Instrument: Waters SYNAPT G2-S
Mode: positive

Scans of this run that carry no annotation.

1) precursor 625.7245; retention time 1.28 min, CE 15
top | 246.2357, 396.8374, 486.0250, 492.1797, 584.3125, 584.8243
high | 59.9434, 130.1111, 179.2027, 294.1082, 366.1254, 377.9454, 386.1985, 390.1558, 400.0503, 423.2732, 439.8156, 443.9839, 455.7703, 485.1747, 485.5013, 499.2003, 550.2851, 551.6399, 595.7471, 597.1225, 618.4925, 621.5549

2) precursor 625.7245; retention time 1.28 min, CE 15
top | 106.0305, 547.9647, 579.2242
high | 322.1591, 325.1380, 383.1602, 482.1877, 503.4638, 612.4416
mid | 57.9902, 105.0984, 187.0736, 200.0380, 418.9783, 434.3371, 444.7247, 448.1696, 466.6795, 489.1150, 500.0416, 531.2004, 560.8500, 566.8233, 579.7785, 590.7427, 591.2886, 607.4767, 613.7612

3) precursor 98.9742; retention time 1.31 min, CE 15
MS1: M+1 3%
top | 54.7512, 55.7683, 65.4615
high | 52.8198, 52.9425, 61.0674, 82.4280

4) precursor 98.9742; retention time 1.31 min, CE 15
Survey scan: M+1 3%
top | 74.9079, 93.2375
high | 52.7055, 56.1547, 64.6594
mid | 65.6111, 65.9768, 95.9245, 96.1919

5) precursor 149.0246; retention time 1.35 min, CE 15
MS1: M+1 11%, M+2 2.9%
top | 141.8409
mid | 72.9262, 149.0213

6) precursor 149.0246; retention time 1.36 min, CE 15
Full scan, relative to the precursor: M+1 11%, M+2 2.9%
top | 106.0857, 107.0592

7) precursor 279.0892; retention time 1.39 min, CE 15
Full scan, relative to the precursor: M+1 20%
top | 201.0445, 279.0880
mid | 73.0861, 162.7946, 171.0336, 202.0487, 219.0568, 227.0409, 268.0995
low | 66.0275, 116.9313, 123.9995, 130.8875, 144.9515, 170.8345, 173.0488, 173.0543, 176.8960, 183.0336, 223.1647, 229.1817, 235.1108, 258.9907

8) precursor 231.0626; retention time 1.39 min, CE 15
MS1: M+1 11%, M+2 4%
top | 104.9663
mid | 84.9958, 99.0186, 133.0509, 172.9382, 174.1247

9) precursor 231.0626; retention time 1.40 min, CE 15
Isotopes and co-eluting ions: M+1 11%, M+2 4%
top | 68.9642
mid | 79.0525
low | 68.9982, 69.9186, 136.0194, 149.9170, 154.0638, 171.0564

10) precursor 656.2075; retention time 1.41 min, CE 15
top | 181.8908
high | 196.1553, 378.7227, 583.0736
mid | 181.9451, 336.9998, 369.3970, 403.2782, 430.1662, 435.3649, 446.7728, 471.2277, 491.9959, 502.7571, 528.3864, 535.8087, 541.4086, 548.2227, 557.8636, 558.0421, 565.9300, 570.4061, 577.8534, 584.7265, 596.9150, 612.3033, 634.6747, 636.7886

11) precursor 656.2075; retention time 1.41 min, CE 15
top | 617.7256
high | 467.7881, 488.4891, 495.0526, 557.4278, 586.2399
mid | 285.1291, 379.8244, 396.1100, 401.1630, 403.7477, 410.6743, 456.1346, 465.3812, 473.5075, 475.2593, 500.6094, 502.2132, 508.6853, 516.3722, 524.2255, 550.5161, 574.7175, 578.7310, 597.7092, 635.9869, 642.8712, 654.1360

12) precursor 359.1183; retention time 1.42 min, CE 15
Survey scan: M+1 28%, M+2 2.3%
top | 359.1212
high | 97.0866, 184.8653, 318.6799
mid | 53.9139, 158.0437, 165.1143, 183.0591, 212.9145, 214.0821, 218.2491, 222.0693, 224.9316, 234.8669, 234.9099, 239.0938, 254.1409, 258.3252, 279.8796, 288.3489, 298.0317, 299.1042, 302.9971, 307.0663, 341.1108, 345.8864, 353.7973, 355.8077

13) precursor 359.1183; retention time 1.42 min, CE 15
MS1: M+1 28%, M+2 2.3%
top | 359.1167
high | 313.3864
mid | 137.9840, 184.8200, 210.7528, 221.0901, 222.0704, 240.9439, 256.8659, 281.0545, 306.8213, 307.1468, 320.7635, 320.9578, 324.1097, 341.1035, 341.1120
low | 150.0862, 341.0886

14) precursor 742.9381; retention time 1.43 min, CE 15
top | 617.3527, 629.4881, 732.5284
high | 350.9105, 368.3535, 535.2251, 544.4986, 565.2835, 611.4847, 675.7892, 675.8428, 723.9852, 726.6840, 737.9416
mid | 236.8466, 349.2075, 401.4674, 418.3066, 448.9781, 475.6738, 514.8922, 515.8759, 535.2561, 573.2276, 573.4643, 591.0070, 599.4117, 677.4529

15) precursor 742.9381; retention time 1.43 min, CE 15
top | 614.0986, 624.9887
high | 467.7336, 521.9513, 581.8854, 599.2224, 606.1369, 620.0417, 621.2661, 724.7338, 739.8581
mid | 361.1705, 459.7793, 498.5514, 503.5915, 529.1498, 575.2103, 577.1311, 583.8231, 599.7361, 608.2244, 623.8180, 637.8484, 638.5892, 657.4503, 665.2537, 692.4638, 705.1057

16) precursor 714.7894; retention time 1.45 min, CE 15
top | 474.3005, 634.2370, 705.5642
high | 229.2628, 371.6634, 422.9327, 493.6931, 532.6517, 539.8737, 544.3724, 588.4017, 620.5094, 629.9996, 685.8890, 705.6686
mid | 188.0654, 204.8297, 236.0724, 407.1375, 420.1532, 462.1836, 557.2163, 596.9208, 601.4216, 632.2288, 659.8539, 679.9433, 696.2830

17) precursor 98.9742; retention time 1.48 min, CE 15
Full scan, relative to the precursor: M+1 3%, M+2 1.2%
top | 75.0687
low | 75.1040, 75.9500, 85.9039, 86.8838, 97.0210

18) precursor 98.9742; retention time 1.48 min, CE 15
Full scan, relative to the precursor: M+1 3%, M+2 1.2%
top | 93.2986, 96.3994

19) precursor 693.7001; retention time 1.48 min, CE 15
top | 168.0486, 642.3450
high | 61.8898, 337.8788, 465.2966, 527.6243, 564.2899, 582.5798, 586.7023, 591.4555, 686.2534
mid | 61.9983, 201.8316, 231.1101, 231.7399, 273.9079, 491.7654, 506.3163, 508.0318, 512.4467, 515.5991, 522.5909, 536.9097, 538.2004, 582.6619, 611.0614, 629.0620, 682.8077

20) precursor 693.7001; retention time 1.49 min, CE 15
top | 455.5324, 548.9243, 561.1570, 591.3123, 604.5662, 617.2363, 640.2453
high | 325.8123, 426.6727, 439.6638, 476.1473, 562.2045, 564.5551, 621.4417, 629.7515
mid | 144.8153, 362.6627, 393.1461, 508.4267, 525.8231, 570.0116, 592.5109, 612.3804, 637.5712, 657.5756, 657.8823, 661.5974, 686.3240

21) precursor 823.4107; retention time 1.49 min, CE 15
top | 119.9109, 366.9926, 739.5219, 815.7002
high | 639.3548, 688.0261, 710.9027, 748.3360, 749.6208, 774.8319, 803.1409, 810.4332
mid | 142.8657, 296.0503, 358.1788, 422.8766, 425.3849, 442.9549, 580.5895, 587.0753, 590.4659, 631.4290, 658.7585, 743.9464, 750.6756, 759.4501, 793.2872, 809.2745

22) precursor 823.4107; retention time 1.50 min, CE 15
top | 750.5690, 752.3189
high | 521.8016, 681.7415, 754.6998, 761.8307, 778.9501
mid | 57.9036, 155.0663, 329.9515, 535.6490, 539.5336, 604.7091, 608.6822, 629.7533, 645.9143, 662.2646, 667.5380, 698.2639, 733.5083, 746.2908, 747.0455, 750.9094, 788.2828, 789.8378, 807.2813, 814.3582, 819.3594

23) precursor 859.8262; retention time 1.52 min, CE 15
top | 62.0196, 334.1930, 770.6467, 813.4909, 848.8818
high | 302.2482, 709.7621, 729.3022, 775.1677, 778.6366, 809.4131, 833.3033, 855.3394
mid | 119.8989, 161.0838, 411.7551, 456.9564, 620.1337, 692.7933, 696.7642, 712.4309, 722.2482, 752.8468, 770.8522, 800.2348, 828.0493, 836.9281, 852.2931

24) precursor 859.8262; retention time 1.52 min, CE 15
top | 294.1033, 762.4458
high | 622.4834, 660.9264, 721.6646, 721.8656, 756.6397, 765.5805, 792.2455
mid | 118.0112, 332.3301, 346.1822, 385.1791, 411.2514, 463.1411, 463.7245, 531.7114, 574.9007, 585.2267, 607.7279, 662.1548, 689.6277, 734.8076, 767.2831, 775.2609, 778.6407, 809.8049, 851.3585

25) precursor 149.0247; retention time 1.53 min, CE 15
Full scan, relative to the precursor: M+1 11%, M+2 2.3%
top | 64.9214
mid | 53.0589, 54.0138, 55.0694, 57.0849, 62.0265, 68.0830, 81.0658, 87.9969, 93.8864, 107.9849, 118.0538

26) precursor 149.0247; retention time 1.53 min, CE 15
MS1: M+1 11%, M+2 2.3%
top | 91.5227
high | 79.9717, 81.3713, 130.2260

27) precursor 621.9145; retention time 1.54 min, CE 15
top | 159.9708, 434.0128, 457.7231
high | 243.1101, 474.9208, 482.7938, 489.1996, 496.8548, 503.7323, 532.2279, 546.7011
mid | 214.7774, 354.9062, 365.8413, 366.4083, 384.6514, 468.2236, 528.4848, 528.9079, 545.2062, 563.5905, 568.5356, 570.6988, 572.6162, 573.7304, 576.4849, 582.6276, 586.8019

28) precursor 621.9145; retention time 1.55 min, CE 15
top | 307.3459, 438.9504, 441.3723, 531.3839
high | 251.0846, 393.9035, 418.1495, 419.9789, 501.1266, 521.4671
mid | 105.0267, 119.0472, 298.7927, 313.7830, 329.8203, 365.1470, 378.6736, 388.0884, 399.9210, 442.5058, 463.8689, 470.4590, 493.2022, 504.5273, 545.8420, 557.6256, 558.7856, 570.8954

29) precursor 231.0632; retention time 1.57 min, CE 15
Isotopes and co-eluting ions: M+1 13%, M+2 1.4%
top | 95.8619, 146.8950
mid | 52.9360, 56.9472, 65.9025, 74.0158, 88.0749, 93.1292, 95.9454, 103.0316, 103.8944, 121.9322, 130.0366, 140.9515, 143.1104, 143.8174, 143.8500, 143.9257, 157.0813, 162.0871, 176.8538, 179.1891, 194.8461, 217.2493, 218.2302
low | 143.8330, 143.9640, 157.9719

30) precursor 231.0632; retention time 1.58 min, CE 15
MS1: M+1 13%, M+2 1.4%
top | 116.9312
high | 149.9163, 159.0175
